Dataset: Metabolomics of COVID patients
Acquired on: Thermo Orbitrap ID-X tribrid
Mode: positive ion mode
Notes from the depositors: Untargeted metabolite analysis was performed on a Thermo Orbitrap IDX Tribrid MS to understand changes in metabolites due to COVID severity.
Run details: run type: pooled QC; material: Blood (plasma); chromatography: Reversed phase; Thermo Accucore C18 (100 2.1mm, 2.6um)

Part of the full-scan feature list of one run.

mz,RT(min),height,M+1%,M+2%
218.013,5.28,2.9e5,-,-
77.039,5.28,2.6e5,-,-
191.103,5.29,1.3e6,-,-
94.042,5.29,5.9e5,-,-
580.094,5.29,2.5e5,-,-
145.097,5.29,1.7e5,-,-
116.071,5.31,5.6e5,-,-
245.186,5.32,4.6e5,-,-
444.186,5.32,2.9e5,-,-
235.106,5.32,1.8e5,-,-
387.201,5.33,2.7e5,69,-
235.104,5.33,2.4e5,-,-
301.140,5.33,1.5e5,-,-
293.114,5.34,3.2e5,-,-
500.267,5.34,1.9e5,76,-
166.026,5.35,1.8e6,-,-
293.089,5.35,1.5e6,-,-
328.233,5.35,2.3e5,-,-
367.127,5.35,1.8e5,-,-
321.131,5.36,4.3e5,-,-
174.055,5.36,2.0e5,-,-
156.102,5.36,1.8e5,-,-
254.060,5.37,1.7e5,-,-
258.170,5.37,3.1e5,-,-
161.064,5.37,2.3e5,-,-
416.112,5.37,2.1e5,-,-
293.108,5.39,1.1e6,-,-
100.076,5.39,7.8e5,-,-
342.212,5.39,2.0e5,-,-
335.110,5.40,3.2e5,-,-
237.007,5.40,2.6e5,-,-
235.079,5.40,2.2e5,-,-
335.102,5.40,1.9e5,-,-
177.091,5.40,1.5e5,-,-
217.082,5.41,1.7e6,-,-
235.099,5.41,9.6e5,-,-
84.961,5.41,1.7e5,-,-
100.076,5.42,7.9e5,-,-
197.128,5.42,5.4e5,-,-
70.065,5.42,1.9e5,-,-
293.108,5.43,1.5e6,-,-
258.029,5.43,8.4e5,-,-
156.066,5.43,1.7e5,-,-
230.034,5.43,1.6e5,-,-
247.092,5.44,1.1e6,-,-
235.100,5.44,8.2e5,-,-
84.081,5.44,6.4e5,-,-
244.049,5.44,2.8e5,-,-
235.103,5.44,2.7e5,-,-
212.023,5.44,2.7e5,-,-
228.134,5.44,2.5e5,-,-
82.065,5.44,1.7e5,-,-
238.571,5.46,1.7e5,-,-
217.038,5.48,4.5e5,-,-
129.066,5.50,6.6e5,-,-
338.208,5.50,2.4e5,-,-
266.115,5.50,2.0e5,-,-
441.198,5.50,2.0e5,-,-
293.074,5.50,1.8e5,-,-
395.192,5.50,1.6e5,-,-
349.071,5.50,1.1e6,14,-
247.108,5.50,6.5e5,19,-
199.181,5.50,2.8e5,-,-
303.065,5.50,2.6e5,-,-
115.076,5.50,1.9e5,-,-
235.106,5.50,1.8e5,-,-
248.092,5.51,9.8e5,23,-
284.092,5.51,7.5e5,31,-
84.045,5.51,6.8e5,-,-
173.092,5.51,5.9e5,-,-
324.192,5.51,3.5e5,-,-
91.054,5.51,3.1e5,-,-
310.176,5.51,3.1e5,-,-
244.154,5.51,2.1e5,-,-
136.076,5.51,1.9e5,-,-
131.082,5.52,7.3e5,-,-
161.041,5.52,2.9e5,-,-
147.076,5.52,2.5e5,-,-
201.087,5.53,3.6e5,-,-
152.036,5.53,2.3e5,-,-
175.044,5.54,1.7e5,-,-
235.085,5.55,7.1e5,-,-
86.060,5.55,2.4e5,-,-
268.106,5.55,1.8e5,-,-
133.086,5.57,6.1e5,-,-
73.274,5.57,5.2e5,-,-
349.090,5.57,2.6e5,-,-
235.108,5.57,1.5e5,-,-
238.165,5.58,1.8e6,9,-
221.138,5.58,1.8e6,11,-
235.086,5.58,7.5e5,-,-
311.134,5.58,6.6e5,14,-
305.091,5.58,3.2e5,-,-
266.196,5.58,2.4e5,-,-
275.147,5.58,2.4e5,-,-
256.144,5.58,1.8e5,-,-
306.134,5.58,1.7e5,-,-
259.094,5.59,2.7e5,-,-
173.535,5.59,1.6e5,-,-
474.763,5.60,1.3e6,-,-
